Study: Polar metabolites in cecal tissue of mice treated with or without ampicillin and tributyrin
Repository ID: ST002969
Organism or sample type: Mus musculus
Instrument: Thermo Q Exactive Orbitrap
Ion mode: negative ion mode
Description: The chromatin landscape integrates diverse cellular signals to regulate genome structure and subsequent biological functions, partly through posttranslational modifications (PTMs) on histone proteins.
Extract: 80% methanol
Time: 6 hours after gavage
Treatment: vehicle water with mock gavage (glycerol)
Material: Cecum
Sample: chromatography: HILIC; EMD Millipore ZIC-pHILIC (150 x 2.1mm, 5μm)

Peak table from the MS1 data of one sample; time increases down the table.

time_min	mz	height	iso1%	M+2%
7.21	121.052	2.2e5	-	-
7.21	157.052	1.4e5	-	-
7.21	171.068	1.3e5	-	-
7.21	147.068	1.2e5	-	-
7.21	170.997	9.5e4	-	-
7.21	93.009	8.1e4	-	-
7.21	149.047	7.9e4	-	-
7.21	172.063	7.7e4	-	-
7.21	192.034	6.8e4	-	-
7.21	119.062	5.3e4	-	-
7.21	119.025	4.6e4	-	-
7.21	161.083	4.6e4	-	-
7.21	108.040	4.3e4	-	-
7.21	184.062	3.9e4	-	-
7.21	117.020	3.8e4	-	-
7.21	288.071	3.8e4	-	-
7.21	146.055	3.3e4	-	-
7.21	216.089	3.0e4	-	-
7.21	144.103	3.0e4	-	-
7.22	504.222	1.1e5	27	-
7.22	477.178	7.8e4	21	-
7.22	808.270	6.6e4	42	10
7.22	555.169	5.7e4	23	6
7.24	72.996	1.8e5	-	-
7.24	302.066	1.3e5	-	-
7.24	329.085	7.6e4	-	-
7.24	304.063	5.0e4	-	-
7.24	366.015	3.9e4	-	-
7.28	135.044	1.9e5	-	-
7.28	114.936	1.1e5	-	-
7.28	130.087	8.9e4	-	-
7.28	145.014	5.2e4	-	-
7.28	119.035	4.1e4	-	-
7.28	509.180	7.0e4	21	-
7.28	467.106	4.3e4	-	-
7.28	525.154	3.4e4	23	-
7.31	113.024	5.2e4	-	-
7.31	217.033	3.6e4	-	-
7.31	131.071	3.3e4	-	-
7.31	458.263	2.9e4	-	-
7.34	194.049	1.0e5	-	-
7.34	61.008	8.5e4	-	-
7.34	93.010	4.1e4	-	-
7.34	61.024	3.0e4	-	-
7.34	61.055	2.9e4	-	-
7.34	146.025	2.8e4	-	-
7.34	146.082	2.8e4	-	-
7.34	465.106	6.3e4	-	-
7.37	60.931	4.1e4	-	-
7.37	220.018	3.1e4	-	-
7.37	110.044	3.0e4	-	-
7.37	94.030	3.0e4	-	-
7.37	245.093	3.0e4	-	-
7.37	227.104	2.9e4	-	-
7.37	471.242	5.0e4	28	-
7.40	202.072	6.2e4	-	-
7.40	93.046	6.2e4	-	-
7.40	172.063	5.0e4	-	-
7.43	228.051	1.3e5	-	-
7.43	138.039	5.7e4	-	-
7.43	242.176	2.9e4	-	-
7.43	167.058	2.8e4	-	-
7.46	148.062	5.3e4	-	-
7.49	238.076	8.3e4	-	-
7.49	61.024	3.2e4	-	-
7.52	72.997	2.0e5	-	-
7.52	91.030	1.8e5	-	-
7.52	60.977	1.6e5	-	-
7.52	91.040	1.1e5	-	-
7.52	260.094	6.7e4	-	-
7.52	280.236	3.3e4	-	-
7.55	115.040	1.7e5	-	-
7.55	208.029	6.5e4	-	-
7.55	164.986	5.9e4	-	-
7.55	144.057	5.1e4	-	-
7.55	162.067	3.0e4	-	-
7.56	468.239	3.2e4	54	-
7.56	459.184	2.9e4	-	-
7.59	482.255	7.4e4	50	-
7.61	61.008	1.4e5	-	-
7.61	220.206	6.9e4	-	-
7.61	133.014	4.5e4	-	-
7.61	137.083	3.3e4	-	-
7.61	211.084	3.2e4	-	-
7.62	468.104	7.7e4	-	-
7.62	480.170	3.1e4	-	-
7.64	60.978	1.2e5	-	-
7.64	271.938	6.3e4	-	-
7.64	93.973	4.1e4	-	-
7.67	79.956	1.1e5	-	-
7.67	288.089	4.0e4	-	-
7.67	81.953	3.2e4	-	-
7.68	479.166	1.4e5	-	-
7.68	652.298	3.4e4	-	-
7.70	91.030	3.0e5	-	-
7.70	65.998	2.9e5	-	-
7.70	134.036	2.5e5	-	-
7.70	66.010	2.5e5	-	-
7.70	115.040	2.1e5	-	-
7.70	131.036	2.0e5	-	-
7.70	122.036	2.0e5	-	-
7.70	107.025	1.6e5	-	-
7.70	69.009	1.4e5	-	-
7.70	159.068	1.4e5	-	-
7.70	90.010	1.3e5	-	-
7.70	93.009	9.8e4	-	-
7.70	67.030	8.9e4	-	-
7.70	98.036	8.4e4	-	-
7.70	198.078	7.3e4	-	-
7.70	97.041	7.1e4	-	-
7.70	162.067	6.8e4	-	-
7.70	144.057	6.8e4	-	-
7.70	94.005	6.8e4	-	-
7.70	113.036	4.6e4	-	-
7.70	84.029	3.9e4	-	-
7.70	189.078	3.8e4	-	-
7.70	210.078	3.2e4	-	-
7.73	128.010	2.4e5	-	-
7.73	111.009	1.7e5	-	-
7.73	121.030	1.2e5	-	-
7.76	72.996	1.8e5	-	-
7.76	294.993	1.0e5	-	-
7.76	304.063	4.9e4	-	-
7.80	110.976	3.0e5	-	-
7.83	159.030	6.3e4	-	-
7.83	200.094	3.8e4	-	-
7.86	121.030	9.8e4	-	-
7.86	181.072	5.6e4	-	-
7.86	97.030	3.9e4	-	-
7.86	217.033	3.3e4	-	-
7.89	103.040	1.6e5	-	-
7.89	117.019	3.0e4	-	-
7.92	149.047	6.3e4	-	-
7.92	94.005	4.5e4	-	-
7.92	127.051	4.2e4	-	-
7.92	355.045	3.9e4	-	-
7.92	152.047	3.8e4	-	-
7.93	486.153	3.4e4	-	-
7.95	112.052	3.0e5	-	-
7.95	131.036	1.5e5	-	-
7.95	121.030	1.3e5	-	-
7.95	61.008	7.0e4	-	-
7.95	93.010	6.7e4	-	-
7.95	121.041	5.6e4	-	-
7.95	60.931	4.9e4	-	-
7.95	116.025	4.5e4	-	-
7.95	104.026	4.1e4	-	-
7.95	150.031	4.1e4	-	-
7.95	158.047	4.0e4	-	-
7.95	123.020	4.0e4	-	-
7.95	60.962	3.5e4	-	-
7.95	161.083	3.5e4	-	-
7.95	133.041	3.4e4	-	-
7.95	103.004	2.9e4	-	-
7.95	287.089	2.9e4	-	-
7.99	84.951	2.3e5	-	-
7.99	306.058	2.2e5	-	-
7.99	327.024	1.7e5	-	-
7.99	60.977	1.5e5	-	-
7.99	110.025	7.6e4	-	-
7.99	154.087	7.0e4	-	-
7.99	59.025	5.4e4	-	-
7.99	112.017	3.9e4	-	-
7.99	61.054	3.7e4	-	-
7.99	165.056	3.2e4	-	-
8.02	61.009	8.8e4	-	-
8.02	200.056	7.3e4	-	-
8.02	311.050	5.0e4	-	-
8.02	119.025	4.0e4	-	-
8.02	220.028	3.4e4	-	-
8.02	103.015	3.2e4	-	-
8.02	213.089	3.1e4	-	-
8.02	487.132	2.7e5	21	5
8.02	443.075	2.3e5	16	3
8.02	509.114	4.5e4	21	5
8.02	525.088	3.8e4	22	10
8.05	279.039	2.0e5	-	-
8.05	281.036	6.9e4	-	-
8.05	107.038	4.6e4	-	-
8.05	329.021	4.4e4	-	-
8.05	162.079	3.1e4	-	-
8.05	166.082	3.1e4	-	-
8.05	414.090	3.0e4	-	-
8.06	481.194	2.0e5	25	3
8.06	494.122	1.6e5	-	-
8.06	454.151	1.2e5	21	-
8.06	487.238	7.1e4	27	-
8.06	442.079	5.6e4	-	-
8.08	141.019	3.4e4	-	-
8.08	265.044	3.3e4	-	-
8.08	85.004	2.8e4	-	-
8.11	363.106	4.9e4	-	-
8.11	128.072	4.4e4	-	-
8.11	297.243	2.8e4	-	-
8.15	61.008	1.4e5	-	-
8.15	162.023	3.4e4	-	-
8.15	206.082	3.4e4	-	-
8.15	168.050	3.2e4	-	-
8.21	91.030	2.1e5	-	-
8.21	72.997	1.8e5	-	-
